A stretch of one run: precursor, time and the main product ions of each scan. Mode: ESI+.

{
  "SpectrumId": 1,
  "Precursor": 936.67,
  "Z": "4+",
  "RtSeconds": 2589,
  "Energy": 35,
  "mz_values": [871.72,880.63,886.06,896.90,900.41,901.12,903.52,904.57,907.89,908.73,912.06,912.82,918.07,921.32,923.88,925.53,1115.81,1132.52,1135.19,1161.55,1164.90,1167.90,1170.72,1178.21,1188.17,1194.04,1197.09,1197.88,1199.89,1200.60,1205.12,1206.11,1210.95,1211.64,1216.35,1219.77],
  "intensity_values": [26,30,28,34,56,43,36,71,50,63,40,36,37,71,100,72,28,30,25,28,34,67,28,41,32,49,38,52,100,82,43,35,47,50,53,35]
}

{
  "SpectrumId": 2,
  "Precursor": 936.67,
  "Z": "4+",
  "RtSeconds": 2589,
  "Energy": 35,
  "mz_values": [879.99,882.08,883.93,886.01,900.20,901.01,904.45,908.25,908.88,909.53,913.11,919.35,921.43,922.89,923.97,925.66,1129.61,1132.63,1135.63,1139.18,1151.77,1161.90,1167.52,1170.59,1180.82,1182.18,1188.31,1194.31,1198.36,1199.89,1200.76,1205.39,1206.34,1210.54,1211.29,1216.31],
  "intensity_values": [23,20,23,24,27,43,62,41,29,22,31,20,67,35,68,95,27,22,27,20,29,33,29,37,27,23,38,23,21,63,100,38,24,20,90,36]
}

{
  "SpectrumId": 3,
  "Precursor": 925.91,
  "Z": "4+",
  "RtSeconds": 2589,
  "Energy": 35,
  "mz_values": [865.43,870.00,885.27,888.88,889.75,890.66,893.44,894.36,897.04,897.75,898.40,901.90,906.33,910.66,912.69,914.92,1118.10,1121.57,1137.90,1147.52,1150.18,1153.05,1153.90,1164.30,1173.47,1180.34,1182.76,1183.66,1185.88,1186.62,1191.07,1192.09,1196.15,1197.04,1197.69,1202.44],
  "intensity_values": [20,20,21,25,39,27,31,29,24,55,24,26,19,31,20,67,17,26,24,16,18,21,34,19,26,23,25,34,82,32,45,25,40,100,22,30]
}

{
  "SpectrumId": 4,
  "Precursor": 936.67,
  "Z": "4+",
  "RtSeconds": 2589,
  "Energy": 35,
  "mz_values": [881.59,886.29,887.91,899.70,900.56,901.46,904.13,905.05,905.98,908.29,908.89,912.44,917.24,921.36,923.46,924.11,925.81,1116.41,1141.15,1152.31,1161.96,1164.87,1168.05,1171.13,1191.20,1194.36,1197.16,1197.86,1200.30,1201.21,1205.52,1206.39,1211.13,1212.14,1216.21,1217.07],
  "intensity_values": [20,27,18,22,43,17,25,51,19,45,26,49,21,84,31,60,93,22,21,41,33,19,44,31,18,43,17,25,100,32,43,31,81,49,20,44]
}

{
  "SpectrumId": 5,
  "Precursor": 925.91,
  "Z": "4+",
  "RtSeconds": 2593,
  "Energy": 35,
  "mz_values": [870.78,875.64,890.10,891.04,893.73,894.59,897.93,898.62,901.33,902.20,910.51,912.73,914.67,915.38,1101.63,1118.68,1121.24,1130.21,1137.39,1147.41,1153.58,1154.43,1156.39,1173.68,1179.62,1183.05,1183.87,1185.46,1186.15,1187.15,1190.86,1191.93,1196.56,1197.38,1201.87,1202.65],
  "intensity_values": [23,31,56,23,59,24,65,29,23,25,34,27,39,24,30,43,19,22,32,35,28,23,31,28,20,33,22,42,68,31,38,21,58,100,29,49]
}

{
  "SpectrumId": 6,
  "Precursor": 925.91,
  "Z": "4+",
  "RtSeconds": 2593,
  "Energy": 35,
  "mz_values": [865.50,875.31,877.31,885.64,889.42,890.49,893.33,894.28,897.65,898.33,901.27,902.08,910.64,911.96,912.96,914.76,1114.74,1118.84,1137.44,1147.48,1150.56,1153.39,1154.15,1156.48,1164.42,1167.47,1179.46,1180.36,1183.05,1185.84,1191.05,1191.98,1196.40,1197.18,1202.04,1205.68],
  "intensity_values": [14,13,20,13,39,24,19,30,53,17,33,18,30,17,22,41,15,17,18,22,13,27,17,25,16,15,19,14,34,88,43,21,34,100,46,13]
}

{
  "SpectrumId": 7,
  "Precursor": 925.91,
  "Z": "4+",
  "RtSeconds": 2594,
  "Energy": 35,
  "mz_values": [869.86,875.33,880.82,889.55,890.41,894.04,897.71,898.47,902.01,910.52,912.82,914.78,915.40,1101.24,1118.59,1126.45,1138.38,1147.57,1148.43,1153.26,1153.96,1156.10,1157.00,1164.57,1167.24,1179.93,1182.90,1183.69,1185.98,1186.91,1190.75,1191.51,1192.36,1196.79,1197.59,1202.28],
  "intensity_values": [15,14,18,15,34,47,76,39,36,30,33,35,26,16,25,18,18,26,14,19,18,16,28,21,19,20,22,22,100,28,24,21,24,90,48,29]
}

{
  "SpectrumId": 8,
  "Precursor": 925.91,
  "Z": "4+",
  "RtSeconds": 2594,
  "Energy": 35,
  "mz_values": [868.58,889.92,890.84,893.90,897.83,898.53,901.29,902.01,908.55,910.67,912.55,913.18,915.09,1102.19,1118.89,1121.54,1137.83,1147.35,1153.86,1156.43,1167.06,1173.12,1173.85,1179.56,1180.36,1183.82,1185.37,1186.12,1186.92,1191.05,1192.01,1196.27,1197.07,1197.90,1202.26,1203.15],
  "intensity_values": [19,52,36,42,67,24,22,18,22,22,20,25,41,19,22,26,27,20,26,25,21,18,20,21,26,23,26,63,32,34,39,26,100,29,35,19]
}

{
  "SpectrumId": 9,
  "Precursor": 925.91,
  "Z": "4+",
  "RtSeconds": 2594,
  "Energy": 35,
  "mz_values": [875.28,885.33,889.12,889.85,893.41,897.36,898.05,901.80,908.33,910.48,912.21,914.75,1118.22,1124.94,1126.28,1136.62,1137.53,1144.59,1147.40,1150.29,1153.36,1156.57,1167.32,1173.32,1179.53,1182.73,1183.36,1184.95,1185.87,1190.63,1191.59,1196.11,1196.81,1201.84,1202.48,1205.45],
  "intensity_values": [25,18,25,37,18,51,44,21,16,22,19,24,21,16,21,18,18,14,25,21,27,43,16,23,18,20,28,15,100,28,25,28,92,40,18,16]
}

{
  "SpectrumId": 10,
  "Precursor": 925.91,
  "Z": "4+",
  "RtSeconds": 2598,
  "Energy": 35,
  "mz_values": [869.77,885.13,889.45,890.13,891.30,893.57,894.49,897.36,898.18,901.32,902.12,910.31,912.25,913.18,914.66,1084.24,1101.35,1102.44,1115.07,1126.31,1137.60,1147.39,1153.50,1157.24,1166.57,1173.84,1180.10,1183.59,1185.34,1186.18,1191.09,1192.14,1196.86,1197.56,1202.16,1205.63],
  "intensity_values": [13,14,23,27,12,27,20,30,47,16,19,19,15,22,21,12,13,14,15,13,22,26,39,12,12,16,13,18,24,61,34,12,100,26,35,12]
}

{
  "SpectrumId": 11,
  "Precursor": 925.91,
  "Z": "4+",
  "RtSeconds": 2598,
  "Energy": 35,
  "mz_values": [870.64,875.13,880.50,885.08,889.73,891.00,892.75,894.02,897.15,898.08,901.78,910.46,912.26,913.13,914.83,1101.67,1118.75,1120.87,1123.58,1126.66,1137.45,1147.18,1148.15,1153.60,1154.57,1177.02,1179.82,1183.89,1185.05,1186.07,1190.19,1191.21,1196.31,1197.05,1199.78,1202.26],
  "intensity_values": [19,20,16,18,58,16,23,48,25,87,47,65,24,19,45,18,25,16,17,17,22,26,23,34,22,34,22,20,23,73,18,43,37,100,17,41]
}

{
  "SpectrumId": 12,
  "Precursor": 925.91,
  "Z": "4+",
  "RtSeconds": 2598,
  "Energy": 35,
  "mz_values": [869.68,885.01,886.22,889.78,891.02,893.65,894.70,898.00,901.88,910.35,911.10,913.05,914.87,1101.71,1118.28,1127.13,1137.42,1138.57,1142.09,1147.25,1148.16,1153.65,1157.02,1160.52,1173.78,1180.29,1183.30,1185.30,1186.12,1186.87,1191.13,1192.13,1196.42,1197.20,1201.86,1202.71],
  "intensity_values": [16,14,12,23,14,31,20,40,23,14,16,15,45,16,12,18,13,15,14,16,19,22,13,13,15,19,19,29,70,23,27,20,15,100,23,21]
}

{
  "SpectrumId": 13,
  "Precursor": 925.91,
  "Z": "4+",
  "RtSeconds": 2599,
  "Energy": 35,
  "mz_values": [870.08,872.89,875.47,885.24,889.70,890.60,893.56,894.38,897.40,898.13,898.89,902.19,907.77,910.60,912.99,914.64,915.36,1118.36,1119.11,1121.38,1137.57,1147.32,1150.82,1153.71,1154.64,1156.49,1177.08,1183.54,1184.66,1186.05,1186.99,1191.19,1192.05,1196.22,1197.18,1202.20],
  "intensity_values": [14,13,16,13,22,28,31,25,14,56,16,34,13,27,32,22,22,13,25,16,13,22,18,22,16,20,13,25,14,77,19,31,23,18,100,46]
}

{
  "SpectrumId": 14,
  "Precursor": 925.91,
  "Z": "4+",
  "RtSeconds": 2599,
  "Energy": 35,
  "mz_values": [865.52,875.40,889.29,893.36,894.10,896.93,897.93,901.51,910.48,912.10,912.88,914.92,1101.99,1115.21,1118.64,1126.59,1137.08,1137.87,1147.27,1148.10,1153.34,1156.63,1158.07,1166.65,1173.23,1176.54,1180.00,1182.95,1185.05,1185.90,1187.10,1190.63,1191.56,1195.72,1196.73,1202.00],
  "intensity_values": [15,17,25,36,16,20,60,19,31,30,15,30,14,15,17,14,17,12,19,17,23,20,13,18,14,14,14,33,26,84,13,27,20,12,100,37]
}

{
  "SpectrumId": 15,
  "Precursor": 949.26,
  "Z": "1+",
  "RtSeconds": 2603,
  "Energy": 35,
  "mz_values": [532.27,594.30,601.56,660.53,667.19,764.56,769.20,800.14,803.88,805.53,806.72,820.26,887.57,895.30,897.42,899.05,905.10,913.36,914.81,916.02,927.58,931.05],
  "intensity_values": [8,21,11,16,9,10,20,21,47,16,24,11,51,11,71,14,60,100,9,42,49,18]
}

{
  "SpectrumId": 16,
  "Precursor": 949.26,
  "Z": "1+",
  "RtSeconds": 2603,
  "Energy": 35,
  "mz_values": [308.97,347.08,389.12,479.11,480.19,583.49,659.37,748.60,789.36,804.47,805.07,817.76,823.83,832.72,860.59,862.21,863.02,864.87,866.60,867.46,872.85,893.69,895.94,899.30,900.45,905.17,905.82,906.44,917.61,918.39,930.24,931.42,932.86,934.30,938.47,939.34],
  "intensity_values": [8,15,15,17,21,12,8,15,12,17,13,7,8,16,7,10,7,8,19,16,17,40,23,16,14,100,32,10,24,70,10,7,12,23,31,27]
}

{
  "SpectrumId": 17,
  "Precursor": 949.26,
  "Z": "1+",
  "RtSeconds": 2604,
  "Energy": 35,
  "mz_values": [347.13,348.11,368.30,389.18,452.17,507.40,523.61,556.16,567.23,656.10,687.54,723.64,771.16,786.62,788.88,790.53,794.14,815.19,840.02,857.52,858.30,860.93,873.59,875.06,885.32,901.65,903.06,906.32,907.60,917.96,919.36,924.45,933.17,933.77,935.12,938.16],
  "intensity_values": [26,21,13,10,23,14,10,15,11,16,13,11,20,19,29,14,42,20,13,26,46,46,11,21,18,37,13,33,17,45,74,65,100,31,48,36]
}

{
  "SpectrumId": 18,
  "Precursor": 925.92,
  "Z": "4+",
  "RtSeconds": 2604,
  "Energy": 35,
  "mz_values": [872.82,885.03,889.65,891.09,893.02,893.89,897.20,898.05,901.43,902.06,904.44,910.39,912.58,914.85,1092.67,1118.94,1137.28,1141.97,1147.41,1148.36,1153.11,1154.02,1156.45,1163.84,1166.47,1173.69,1176.82,1180.12,1183.18,1185.18,1185.99,1187.36,1191.39,1196.84,1201.83,1202.66],
  "intensity_values": [11,15,20,14,11,11,10,28,14,10,11,15,16,36,12,14,16,11,15,11,15,11,20,12,13,14,9,12,31,9,55,13,14,100,23,19]
}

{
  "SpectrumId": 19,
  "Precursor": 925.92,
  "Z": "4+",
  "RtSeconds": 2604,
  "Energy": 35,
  "mz_values": [875.22,880.56,885.91,890.57,894.09,897.84,898.48,901.76,910.70,912.49,914.78,915.47,1101.75,1118.62,1121.97,1123.33,1124.63,1127.68,1144.73,1147.54,1153.39,1154.12,1156.94,1164.75,1167.33,1174.17,1182.68,1183.72,1185.58,1186.37,1190.81,1191.81,1197.13,1197.94,1201.90,1202.55],
  "intensity_values": [22,15,14,17,33,53,45,30,39,20,41,21,18,22,12,13,18,15,14,14,17,15,21,14,14,19,15,22,48,71,24,27,100,13,19,21]
}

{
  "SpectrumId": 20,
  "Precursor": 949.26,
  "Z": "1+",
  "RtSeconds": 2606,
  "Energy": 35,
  "mz_values": [350.80,400.24,452.12,464.46,555.37,636.20,643.32,647.42,665.61,670.49,680.41,706.47,741.51,771.30,813.02,818.23,839.42,851.58,867.18,893.16,908.74,916.32,930.41,931.13],
  "intensity_values": [9,17,16,21,19,10,18,15,5,33,10,22,11,13,36,9,50,34,83,44,100,68,30,56]
}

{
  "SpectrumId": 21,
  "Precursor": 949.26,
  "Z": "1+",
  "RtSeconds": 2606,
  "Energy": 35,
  "mz_values": [309.15,389.17,390.11,479.22,480.17,738.56,804.18,828.70,832.64,861.85,867.56,872.17,874.53,890.30,896.03,899.24,900.00,905.18,905.98,918.40,921.10,930.86,931.76,932.51,933.37,937.52,938.22],
  "intensity_values": [5,5,6,8,12,7,8,5,15,10,13,9,5,7,16,38,8,100,33,12,8,7,6,13,7,13,7]
}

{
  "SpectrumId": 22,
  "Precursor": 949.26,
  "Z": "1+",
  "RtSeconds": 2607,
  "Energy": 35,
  "mz_values": [349.24,389.34,435.23,456.25,479.07,480.24,611.18,613.12,668.38,715.53,740.83,757.47,775.68,799.33,803.26,811.45,823.46,833.99,835.42,838.32,862.63,874.11,894.71,896.55,897.79,900.45,902.31,907.02,909.20,915.32,919.19,923.13,926.21,931.89,935.02,938.58],
  "intensity_values": [11,18,11,9,19,19,14,24,22,9,16,28,15,16,15,16,11,14,9,12,27,48,22,44,60,12,22,100,26,9,33,64,58,11,43,34]
}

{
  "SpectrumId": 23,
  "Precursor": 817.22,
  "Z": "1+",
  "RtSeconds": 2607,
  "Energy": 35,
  "mz_values": [367.13,391.31,546.08,741.43,746.54,756.83,773.37,800.32,803.28],
  "intensity_values": [4,6,5,23,4,5,100,12,5]
}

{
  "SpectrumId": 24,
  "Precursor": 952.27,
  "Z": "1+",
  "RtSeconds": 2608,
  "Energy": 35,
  "mz_values": [480.38,488.30,509.43,537.01,645.27,685.25,788.32,790.28,808.39,821.29,837.33,866.64,898.28,908.52,920.39,930.10,934.33,935.57],
  "intensity_values": [17,8,12,22,6,10,32,16,20,11,14,8,100,17,36,12,78,36]
}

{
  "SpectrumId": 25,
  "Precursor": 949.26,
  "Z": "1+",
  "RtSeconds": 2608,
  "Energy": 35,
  "mz_values": [274.08,407.40,747.70,787.63,805.03,889.33,891.74,895.47,898.69,915.71,920.23,931.42,933.84],
  "intensity_values": [29,14,60,65,17,12,34,41,100,19,59,31,31]
}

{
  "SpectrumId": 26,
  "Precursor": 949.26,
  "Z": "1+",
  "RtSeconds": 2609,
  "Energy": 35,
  "mz_values": [389.26,479.06,480.22,641.07,642.17,790.45,804.22,861.73,866.48,867.36,872.20,899.22,900.41,901.80,905.33,906.46,918.43,931.59,933.40,937.48],
  "intensity_values": [8,4,8,7,5,4,14,13,4,19,9,16,5,4,100,11,6,5,5,9]
}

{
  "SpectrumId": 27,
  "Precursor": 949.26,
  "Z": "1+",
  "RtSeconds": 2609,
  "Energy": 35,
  "mz_values": [344.83,347.19,388.95,393.07,406.55,412.25,431.07,473.11,481.23,492.40,525.14,629.35,646.23,750.13,756.17,796.33,812.48,818.19,837.04,849.97,868.46,869.75,871.23,886.98,891.07,900.76,904.15,904.86,915.16,916.04,918.26,919.38,922.92,932.42,933.28,934.36],
  "intensity_values": [14,35,34,15,11,13,17,21,100,15,10,10,19,13,18,13,21,13,10,22,18,13,11,52,50,44,16,41,27,18,65,55,10,23,24,31]
}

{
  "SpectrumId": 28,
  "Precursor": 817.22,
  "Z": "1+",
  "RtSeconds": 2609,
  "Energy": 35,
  "mz_values": [256.97,568.60,580.49,601.62,606.54,641.38,666.95,741.53,752.52,753.15,757.34,773.13,781.29,785.64,798.55,799.28,801.66,803.09],
  "intensity_values": [19,14,21,25,32,6,8,100,10,9,12,54,31,16,10,23,15,16]
}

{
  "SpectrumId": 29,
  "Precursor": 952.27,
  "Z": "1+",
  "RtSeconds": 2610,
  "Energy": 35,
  "mz_values": [357.30,410.14,427.08,433.13,613.46,635.34,712.46,718.14,721.44,727.92,728.64,758.33,772.32,787.59,805.51,846.91,872.03,887.13,902.39,919.29,920.20,934.47,937.54,938.82],
  "intensity_values": [16,18,19,15,24,15,33,26,15,7,21,10,13,44,34,44,16,31,9,5,100,8,48,19]
}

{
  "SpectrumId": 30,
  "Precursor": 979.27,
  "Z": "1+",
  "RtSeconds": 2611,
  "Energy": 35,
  "mz_values": [359.29,642.97,722.31,767.12,817.02,880.41,885.19,921.94,934.52,949.18],
  "intensity_values": [25,37,58,19,100,74,33,31,35,15]
}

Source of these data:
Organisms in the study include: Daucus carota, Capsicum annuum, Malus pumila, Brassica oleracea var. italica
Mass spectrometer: LTQ-FT (Thermo Fisher Scientific)
Sample: tissue: shoot; organism: Spinacia oleracea; isolate: KDRI2022_SE62_KP013
Project: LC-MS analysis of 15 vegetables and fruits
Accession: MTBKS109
